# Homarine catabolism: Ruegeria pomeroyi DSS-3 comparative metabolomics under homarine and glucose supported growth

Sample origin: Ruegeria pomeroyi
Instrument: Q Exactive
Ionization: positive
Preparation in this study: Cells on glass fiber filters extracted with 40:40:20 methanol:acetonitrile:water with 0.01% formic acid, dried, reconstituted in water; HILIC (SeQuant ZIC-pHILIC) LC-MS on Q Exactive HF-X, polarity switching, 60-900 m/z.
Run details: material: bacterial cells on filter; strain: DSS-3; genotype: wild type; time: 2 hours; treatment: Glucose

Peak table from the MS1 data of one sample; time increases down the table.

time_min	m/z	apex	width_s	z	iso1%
12.72	393.120	1.6e5	12	-	-
12.72	371.187	8.8e4	13	-	-
12.72	418.160	7.8e4	15	-	-
12.72	731.303	6.3e4	9	-	-
12.72	434.137	4.5e4	15	-	-
12.72	415.102	1.6e4	10	-	-
12.74	461.128	6.5e4	14	-	-
12.74	417.126	5.3e4	14	-	-
12.74	188.128	1.7e4	24	-	-
12.75	433.103	2.8e4	13	-	-
12.75	483.110	2.6e4	17	-	-
12.75	726.346	2.0e4	11	-	-
12.77	428.037	1.0e5	28	1	13
12.77	477.104	2.3e4	14	-	-
12.80	60.058	1.8e5	18	-	-
12.85	324.059	7.0e4	12	-	-
12.85	93.041	2.7e4	139	-	-
12.85	346.041	2.5e4	13	-	-
12.85	450.019	2.3e4	25	-	-
12.85	491.033	2.3e4	16	-	-
12.90	138.091	5.8e4	12	-	-
12.92	278.903	6.0e4	84	-	-
12.92	218.936	4.7e4	81	-	-
12.93	278.995	4.5e4	83	-	-
12.93	356.881	2.7e4	25	-	-
12.93	106.053	2.0e4	6	-	-
12.95	178.993	8.1e4	10	-	-
12.95	275.928	1.7e4	52	-	-
12.97	138.091	5.8e4	4	-	-
12.97	184.027	3.6e4	9	-	-
12.97	200.975	2.8e4	12	-	-
13.00	304.161	2.2e4	25	-	-
13.02	141.000	5.6e4	30	-	-
13.04	484.117	1.3e5	17	-	-
13.05	276.156	1.6e4	15	-	-
13.08	506.100	4.3e4	14	-	-
13.08	485.120	2.1e4	15	-	-
13.08	259.023	2.0e4	10	-	-
13.10	198.965	9.8e4	9	-	-
13.10	105.043	9.0e4	58	-	-
13.10	300.977	6.0e4	70	-	-
13.10	214.939	2.0e4	11	-	-
13.12	60.058	1.6e5	13	-	-
13.12	140.036	1.8e4	7	-	-
13.14	220.947	3.0e4	10	-	-
13.14	143.011	2.3e4	68	-	-
13.14	106.053	1.9e4	15	-	-
13.15	62.982	1.4e5	83	-	-
13.15	197.122	5.7e4	46	-	-
13.15	165.071	5.3e4	88	-	-
13.15	219.005	3.1e4	17	-	-
13.18	268.893	1.7e4	63	-	-
13.20	299.943	5.5e4	63	-	-
13.20	259.950	2.1e4	51	-	-
13.20	237.016	1.9e4	14	-	-
13.20	276.927	1.6e4	25	-	-
13.22	335.011	1.6e4	12	-	-
13.23	427.095	2.2e4	15	-	-
13.23	210.097	2.1e4	16	-	-
13.23	273.037	2.1e4	11	-	-
13.23	217.089	1.7e4	26	-	-
13.25	148.073	2.2e4	37	-	-
13.25	313.029	2.2e4	14	-	-
13.25	868.138	1.8e4	14	-	-
13.25	218.896	1.6e4	52	-	-
13.27	144.927	1.3e5	67	-	-
13.27	143.048	2.9e4	80	-	-
13.27	136.950	1.9e4	51	-	-
13.30	378.097	1.7e4	10	-	-
13.32	60.058	1.6e5	7	-	-
13.32	198.950	3.2e4	61	-	-
13.32	232.140	1.9e4	15	-	-
13.32	294.877	1.6e4	60	-	-
13.33	163.033	5.9e4	77	-	-
13.37	120.972	7.4e4	67	-	-
13.37	294.973	1.8e4	88	-	-
13.38	122.007	1.2e5	71	-	-
13.38	78.956	4.8e4	72	-	-
13.38	168.946	3.7e4	62	-	-
13.38	326.108	3.1e4	10	-	-
13.38	366.097	1.7e4	11	-	-
13.40	203.956	6.2e4	63	-	-
13.40	138.091	6.2e4	40	-	-
13.40	202.922	5.3e4	63	-	-
13.40	234.918	3.2e4	59	-	-
13.40	264.921	1.6e4	56	-	-
13.42	60.058	1.8e5	18	-	-
13.42	124.004	2.1e4	79	-	-
13.42	240.918	1.8e4	65	-	-
13.42	291.130	1.6e4	13	-	-
13.45	186.944	9.5e4	59	1	15
13.45	141.000	5.4e4	10	-	-
13.45	162.929	5.1e4	64	-	-
13.45	303.047	2.2e4	14	-	-
13.45	226.936	1.9e4	53	-	-
13.47	140.959	3.7e4	69	-	-
13.47	298.909	3.6e4	59	-	-
13.47	315.920	2.4e4	29	-	-
13.47	106.053	2.1e4	25	-	-
13.47	123.007	1.7e4	81	-	-
13.48	258.916	2.3e4	53	-	-
13.48	261.946	1.7e4	58	-	-
13.50	195.974	2.7e4	50	-	-
13.51	124.041	1.1e5	17	-	-
13.53	413.014	3.5e4	14	-	-
13.53	96.958	3.4e4	74	-	-
13.53	300.885	2.3e4	71	-	-
13.55	469.010	2.6e4	13	-	-
13.55	447.028	2.0e4	17	-	-
13.56	256.227	1.6e4	111	-	-
13.58	111.092	1.5e5	4	-	-
13.58	126.103	1.1e5	5	-	-
13.58	103.087	1.1e5	4	-	-
13.58	117.066	8.9e4	4	-	-
13.58	140.082	8.7e4	4	-	-
13.58	117.103	8.3e4	4	-	-
13.58	115.087	7.3e4	5	-	-
13.58	124.087	7.2e4	4	-	-
13.58	126.066	6.9e4	4	-	-
13.58	141.000	6.3e4	8	-	-
13.58	127.087	5.6e4	4	-	-
13.58	85.077	5.1e4	4	-	-
13.58	109.076	4.9e4	4	-	-
13.58	145.097	4.7e4	6	-	-
13.58	100.051	4.6e4	4	-	-
13.58	113.108	4.4e4	6	-	-
13.58	136.087	3.7e4	7	-	-
13.58	128.082	3.2e4	6	-	-
13.58	143.048	3.1e4	45	-	-
13.58	156.077	3.1e4	6	-	-
13.58	150.103	2.9e4	6	-	-
13.58	127.050	2.8e4	7	-	-
13.58	130.967	2.8e4	10	-	-
13.58	108.057	2.5e4	7	-	-
13.58	170.027	2.3e4	4	-	-
13.58	152.082	2.2e4	16	-	-
13.58	141.066	2.1e4	14	-	-
13.58	85.040	2.0e4	47	-	-
13.58	100.087	1.9e4	25	-	-
13.58	100.025	1.7e4	51	-	-
13.61	391.032	9.2e4	16	-	-
13.61	157.042	3.6e4	13	-	-
13.61	252.046	2.6e4	94	-	-
13.61	368.053	2.2e4	10	-	-
13.63	142.052	2.8e4	88	-	-
13.63	364.065	2.0e4	17	-	-
13.65	197.009	5.4e4	67	-	-
13.65	127.039	2.2e4	14	-	-
13.66	277.103	1.8e5	10	1	12
13.66	60.058	1.7e5	11	-	-
13.66	151.035	3.7e4	119	-	-
13.66	278.064	3.0e4	12	-	-
13.66	161.999	2.8e4	56	-	-
13.66	167.013	2.4e4	109	-	-
13.66	305.001	2.0e4	10	-	-
13.66	261.037	2.0e4	16	-	-
13.66	278.028	1.8e4	9	-	-
13.66	237.001	1.7e4	52	-	-
13.66	106.053	1.6e4	5	-	-
13.68	125.038	1.3e5	121	-	-
13.68	217.970	5.2e4	10	-	-
13.68	283.019	4.9e4	12	-	-
13.68	181.031	3.1e4	66	-	-
13.68	225.016	2.8e4	9	-	-
13.68	98.985	2.6e4	28	-	-
13.68	243.027	1.8e4	13	-	-
13.70	299.085	4.0e4	10	-	-
13.73	239.952	1.8e4	10	-	-
13.74	164.930	1.7e4	15	-	-
13.74	106.053	1.7e4	17	-	-
13.76	157.029	4.0e4	107	-	-
13.78	422.036	2.3e4	16	-	-
13.78	572.001	2.3e4	18	1	57
13.78	192.062	1.7e4	115	-	-
13.80	94.546	1.6e4	37	-	-
13.81	124.041	1.0e5	24	-	-
13.81	744.083	3.8e4	22	-	-
13.81	263.087	2.9e4	14	-	-
13.81	220.925	2.8e4	10	-	-
13.81	142.948	2.6e4	13	-	-
13.83	148.106	7.6e4	9	-	-
13.83	570.999	7.1e4	20	-	-
13.83	529.971	3.5e4	16	1	32
13.83	155.982	1.7e4	51	-	-
13.86	508.003	4.1e4	27	-	-
13.86	551.954	2.2e4	15	-	-
13.86	203.007	1.8e4	13	-	-
13.88	60.058	1.7e5	6	-	-
13.88	362.063	2.6e4	11	-	-
13.89	180.894	4.4e4	10	-	-
13.89	112.062	3.5e4	19	-	-
13.89	160.035	2.0e4	11	-	-
13.91	164.921	1.5e5	12	-	-
13.91	157.074	2.4e4	42	-	-
13.93	340.081	1.1e5	12	1	13
13.93	223.945	5.3e4	13	-	-
13.93	290.098	3.0e4	8	-	-
13.93	222.911	2.1e4	13	-	-
13.93	166.071	1.7e4	98	-	-
13.93	204.913	1.6e4	11	-	-
13.94	224.979	9.7e4	12	1	9
13.94	240.957	4.9e4	10	-	-
13.94	270.148	3.3e4	13	-	-
13.94	239.923	2.5e4	10	-	-
13.94	303.902	2.2e4	6	-	-
13.94	266.006	1.8e4	11	-	-
13.94	191.111	1.7e4	15	-	-
13.96	262.888	1.2e5	10	-	-
13.96	322.946	4.6e4	11	-	-
13.96	158.913	4.4e4	12	-	-
13.96	220.916	3.6e4	12	-	-
13.96	308.091	2.5e4	14	-	-
13.96	284.870	2.1e4	7	-	-
13.96	344.928	1.7e4	4	-	-
13.96	412.891	1.6e4	11	-	-
13.96	340.865	1.6e4	7	-	-
13.98	183.965	9.0e4	12	-	-
13.98	278.862	4.7e4	9	-	-
13.98	382.837	2.9e4	6	-	-
13.98	401.869	2.2e4	10	-	-
13.98	417.846	1.7e4	8	-	-
13.99	257.932	6.7e4	11	-	-
13.99	396.914	4.3e4	12	-	-
13.99	338.924	2.8e4	9	-	-
13.99	281.920	1.6e4	11	-	-
14.01	141.000	7.2e4	40	-	-
14.01	95.050	3.0e4	20	-	-
14.01	475.837	2.0e4	8	-	-
14.02	487.921	2.0e4	11	-	-
14.02	154.086	1.9e4	72	-	-
14.02	240.906	1.7e4	9	-	-
14.04	470.881	3.1e4	11	-	-
14.04	106.053	2.7e4	31	-	-
14.04	372.926	2.2e4	14	-	-
14.04	176.962	1.8e4	14	-	-
14.04	158.081	1.6e4	24	-	-
14.05	191.103	7.8e4	12	-	-
14.05	635.143	3.8e4	15	1	37
14.05	585.875	1.6e4	8	-	-
14.07	307.083	1.5e5	11	2	32
14.07	259.092	1.0e5	10	1	12
14.07	95.025	1.0e5	310	-	-
14.07	213.099	8.1e4	38	-	-
14.07	733.108	3.1e4	11	-	-
14.07	256.263	2.9e4	34	-	-
14.07	343.295	2.7e4	53	-	-
14.07	299.085	2.6e4	10	-	-
14.07	486.859	2.0e4	9	-	-
14.07	128.071	1.9e4	52	-	-
14.07	241.082	1.6e4	5	-	-
14.09	674.074	8.9e4	13	1	36
14.09	673.073	3.5e4	11	-	-
14.09	831.075	2.5e4	11	-	-
14.09	492.324	2.3e4	42	-	-
14.09	602.914	1.9e4	9	-	-
14.10	215.081	1.5e5	12	-	-
14.10	700.869	1.8e4	10	-	-
14.10	208.170	1.7e4	81	-	-
14.10	218.212	1.6e4	138	-	-
14.12	712.130	5.8e4	15	-	-
14.12	250.988	4.5e4	57	-	-
14.12	768.049	1.6e4	18	-	-
14.15	100.076	1.1e5	158	-	-
14.17	713.124	4.4e4	15	-	-
14.17	769.042	3.3e4	14	1	39
14.17	160.019	2.0e4	9	-	-
14.18	767.046	6.2e4	11	-	-
14.18	177.045	3.0e4	10	-	-
14.18	774.039	2.1e4	14	-	-
14.18	292.039	1.9e4	7	-	-
14.20	246.021	6.5e4	18	-	-
14.20	393.955	3.4e4	12	-	-
14.20	404.025	2.3e4	24	-	-
14.20	651.499	2.0e4	11	-	-
14.20	108.058	1.8e4	5	-	-
14.20	325.999	1.7e4	12	-	-
14.20	261.005	1.7e4	19	-	-
14.20	226.053	1.6e4	54	-	-
14.20	865.013	1.6e4	10	-	-
14.21	252.977	1.9e5	13	-	-
14.21	391.958	1.2e5	11	-	-
14.21	317.991	9.4e4	12	1	18
14.21	765.494	6.4e4	12	1	45
14.21	262.034	5.3e4	13	-	-
14.21	695.914	4.6e4	17	-	-
14.21	350.932	4.0e4	9	-	-
14.21	596.997	2.6e4	6	-	-
14.21	278.012	2.6e4	15	-	-
14.21	268.951	2.4e4	7	-	-
14.21	204.995	2.2e4	27	-	-
14.21	114.559	2.1e4	42	-	-
14.21	254.973	2.1e4	20	-	-
14.21	310.953	1.7e4	12	-	-
14.21	627.939	1.6e4	28	-	-
14.23	365.011	1.4e5	9	-	-
14.23	575.977	1.2e5	7	-	-
14.23	460.983	9.0e4	8	-	-
14.23	333.968	8.7e4	11	-	-
14.23	249.020	8.1e4	7	-	-
14.23	367.971	8.1e4	12	-	-
14.23	232.991	7.8e4	10	-	-
14.23	366.909	6.2e4	11	-	-
14.23	134.027	6.0e4	9	-	-
14.23	134.025	5.9e4	9	-	-
14.23	481.903	5.3e4	11	-	-
14.23	108.081	5.0e4	200	-	-
14.23	580.919	4.9e4	12	-	-
14.23	364.013	4.8e4	7	-	-
14.23	596.897	3.8e4	16	-	-
14.23	690.971	2.7e4	8	-	-
14.23	711.891	2.7e4	8	-	-
14.23	193.159	2.2e4	32	-	-
14.23	462.979	2.1e4	5	-	-
14.23	582.917	1.9e4	9	-	-
14.23	188.128	1.9e4	47	-	-
14.23	94.546	1.8e4	20	-	-
14.23	231.994	1.8e4	6	-	-
14.24	465.926	1.3e5	11	1	18
14.24	292.942	1.1e5	12	-	-
14.24	276.964	1.1e5	14	1	18
14.24	179.010	7.7e4	12	-	-
14.24	482.965	6.7e4	9	-	-
14.24	116.002	6.0e4	8	-	-
14.24	235.951	4.5e4	13	-	-
14.24	650.500	4.2e4	9	-	-
14.24	294.975	4.0e4	11	-	-
14.24	153.957	3.7e4	12	-	-
14.24	772.040	3.3e4	12	1	38
14.24	236.985	3.1e4	15	-	-
14.24	577.974	2.7e4	8	-	-
14.24	810.907	2.3e4	21	-	-
14.24	226.159	2.0e4	25	-	-
14.24	156.138	1.7e4	29	-	-
14.24	232.999	1.7e4	8	-	-
14.26	202.997	1.6e5	17	1	13
14.26	218.975	9.9e4	16	-	-
14.26	880.488	5.2e4	12	1	76
14.26	407.936	5.1e4	11	-	-
14.26	345.989	4.3e4	7	-	-
14.26	712.953	3.8e4	23	-	-
14.26	392.959	2.4e4	11	-	-
14.26	319.988	1.9e4	14	-	-
14.26	711.990	1.7e4	8	-	-
14.27	597.959	6.7e4	10	-	-
14.27	304.161	5.1e4	14	-	-
14.27	823.491	2.0e4	9	-	-
14.29	883.964	1.9e4	7	-	-
14.31	221.008	6.2e4	19	-	-
14.31	245.025	5.2e4	18	-	-
14.31	276.155	3.2e4	11	-	-
14.31	261.997	1.7e4	15	-	-
14.34	123.092	4.4e4	113	-	-
14.35	767.969	1.6e4	7	-	-
14.37	248.076	1.2e5	10	-	-
14.37	827.946	2.8e4	15	-	-
14.39	164.136	1.8e4	43	-	-
14.40	176.962	3.1e4	24	-	-
14.40	211.169	2.4e4	61	-	-
14.40	278.087	1.9e4	14	-	-
14.42	585.875	2.4e4	8	-	-
14.42	486.858	2.1e4	6	-	-
14.42	487.920	2.0e4	7	-	-
14.42	602.914	1.9e4	6	-	-
14.42	700.868	1.8e4	6	-	-
14.42	717.908	1.7e4	5	-	-
14.44	470.881	4.4e4	8	-	-
14.44	372.926	3.1e4	7	-	-
14.44	240.906	2.5e4	11	-	-
14.46	190.050	5.4e4	642	-	-
14.46	396.914	4.5e4	11	-	-
14.46	220.916	3.4e4	17	-	-
14.46	412.891	2.4e4	8	-	-
14.47	257.932	6.7e4	7	-	-
14.47	322.947	4.6e4	20	-	-
14.47	268.049	3.2e4	9	-	-
14.47	401.869	2.9e4	12	-	-
14.47	475.836	2.2e4	10	-	-
14.47	297.897	2.1e4	13	-	-
14.49	262.888	1.3e5	20	-	-
14.49	278.862	4.7e4	17	-	-
14.49	158.913	4.6e4	27	-	-
14.49	338.924	4.1e4	19	-	-
14.49	382.837	2.7e4	17	-	-
14.49	398.811	1.8e4	12	-	-
14.49	308.091	1.6e4	22	-	-
14.50	340.865	1.6e4	22	-	-
14.52	248.022	1.8e5	4	-	-
14.52	115.087	1.7e5	4	-	-
14.52	131.082	1.6e5	5	-	-
14.52	113.071	1.6e5	4	-	-
14.52	100.087	1.6e5	4	-	-
14.52	112.087	1.5e5	4	-	-
14.52	84.045	1.5e5	6	-	-
14.52	140.082	1.5e5	4	-	-
14.52	99.056	1.4e5	4	-	-
14.52	91.051	1.4e5	4	-	-
14.52	147.076	1.3e5	4	-	-
14.52	86.061	1.2e5	188	-	-
14.52	176.139	1.1e5	4	-	-
14.52	89.035	1.1e5	4	-	-
